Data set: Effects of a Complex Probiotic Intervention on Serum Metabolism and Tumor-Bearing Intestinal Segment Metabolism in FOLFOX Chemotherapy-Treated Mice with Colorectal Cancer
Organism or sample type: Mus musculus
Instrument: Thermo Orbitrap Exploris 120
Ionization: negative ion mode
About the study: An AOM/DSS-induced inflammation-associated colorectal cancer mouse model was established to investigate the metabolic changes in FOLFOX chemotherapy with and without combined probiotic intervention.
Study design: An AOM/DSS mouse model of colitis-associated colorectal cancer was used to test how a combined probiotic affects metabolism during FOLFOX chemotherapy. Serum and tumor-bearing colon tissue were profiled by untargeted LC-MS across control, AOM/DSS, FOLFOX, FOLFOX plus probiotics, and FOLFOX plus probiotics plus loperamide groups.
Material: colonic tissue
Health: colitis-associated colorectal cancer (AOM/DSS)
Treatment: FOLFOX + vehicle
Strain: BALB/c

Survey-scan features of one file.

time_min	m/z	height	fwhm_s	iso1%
0.25	165.040	5.6e6	3	-
0.25	701.534	5.0e6	2	-
0.25	535.271	4.6e6	3	29
0.25	700.521	3.7e6	2	-
0.25	411.183	3.3e6	3	-
0.25	399.183	2.8e6	3	-
0.25	209.154	2.7e6	2	-
0.25	302.055	2.6e6	3	-
0.25	537.323	2.0e6	3	-
0.25	521.292	1.8e6	3	-
0.27	413.198	3.2e7	3	22
0.27	211.133	1.3e7	3	-
0.27	239.059	1.1e7	3	-
0.27	223.027	9.3e6	3	-
0.27	333.006	5.9e6	5	18
0.27	497.292	5.4e6	3	31
0.27	363.064	5.0e6	3	-
0.27	257.138	2.0e6	5	-
0.28	841.498	9.9e7	2	50
0.28	239.128	3.3e7	2	-
0.28	415.305	3.2e7	2	-
0.28	389.289	2.5e7	5	-
0.28	158.060	2.4e7	3	11
0.28	195.138	1.3e7	2	-
0.28	515.302	6.3e6	5	33
0.28	513.287	5.3e6	3	31
0.28	499.308	3.4e6	3	26
0.28	605.456	2.9e6	7	34
0.28	551.303	2.7e6	2	-
0.28	75.008	2.5e6	5	-
0.28	567.261	2.2e6	3	-
0.29	797.527	2.2e7	2	39
0.29	429.193	1.9e7	3	22
0.29	308.118	4.7e6	2	-
0.29	425.162	4.4e6	5	-
0.29	246.073	4.1e6	3	-
0.29	441.156	2.3e6	3	-
0.29	529.282	2.1e6	5	-
0.29	289.128	1.8e6	5	-
0.29	99.008	1.8e6	5	-
0.30	771.514	1.3e8	3	46
0.30	773.529	6.9e7	3	42
0.30	293.174	4.3e7	2	18
0.30	747.514	3.8e7	2	54
0.30	585.485	2.4e7	3	41
0.30	746.507	1.7e7	2	-
0.30	427.177	1.6e7	3	-
0.30	611.501	1.3e7	3	-
0.30	359.294	1.0e7	4	-
0.30	110.975	8.7e6	2	-
0.30	613.517	7.0e6	4	58
0.30	357.278	6.4e6	3	-
0.30	738.505	3.8e6	3	-
0.30	221.154	3.4e6	3	-
0.31	279.231	7.8e8	5	20
0.31	327.231	7.8e8	3	24
0.31	303.231	7.7e8	3	21
0.31	281.247	7.1e8	5	20
0.31	255.232	3.6e8	7	18
0.31	331.263	1.4e8	3	24
0.31	283.263	1.4e8	5	19
0.31	329.247	9.0e7	4	-
0.31	305.247	7.2e7	5	23
0.31	253.216	5.9e7	7	18
0.31	307.263	3.4e7	6	-
0.31	277.216	2.0e7	7	-
0.31	722.510	1.9e7	4	39
0.31	309.278	1.9e7	5	-
0.31	301.216	1.7e7	5	-
0.31	766.536	9.7e6	2	38
0.31	816.572	9.0e6	2	-
0.31	267.232	8.8e6	6	27
0.31	269.247	8.2e6	5	12
0.31	818.587	6.8e6	2	-
0.31	868.603	6.0e6	2	55
0.31	251.200	5.7e6	7	-
0.31	844.602	4.7e6	2	-
0.31	762.504	4.6e6	2	-
0.31	507.271	3.7e6	2	-
0.31	790.535	3.0e6	2	-
0.31	764.518	3.0e6	2	-
0.31	742.535	2.0e6	2	-
0.32	511.302	2.4e6	6	-
0.33	174.055	7.9e6	4	11
0.33	220.060	3.3e6	5	-
0.33	363.250	2.5e6	5	28
0.33	399.273	2.1e6	5	-
0.33	385.234	2.0e6	4	-
0.34	483.272	1.0e7	5	23
0.34	361.234	2.7e6	5	-
0.35	254.980	4.4e7	2	7
0.35	377.235	4.5e6	5	18
0.35	146.965	2.8e6	5	-
0.35	399.219	1.8e6	4	-
0.36	427.177	1.3e7	4	28
0.36	188.034	1.1e7	6	11
0.36	375.219	3.5e6	5	22
0.36	255.249	1.9e6	7	-
0.36	501.247	1.8e6	7	25
0.38	251.014	3.2e7	3	7
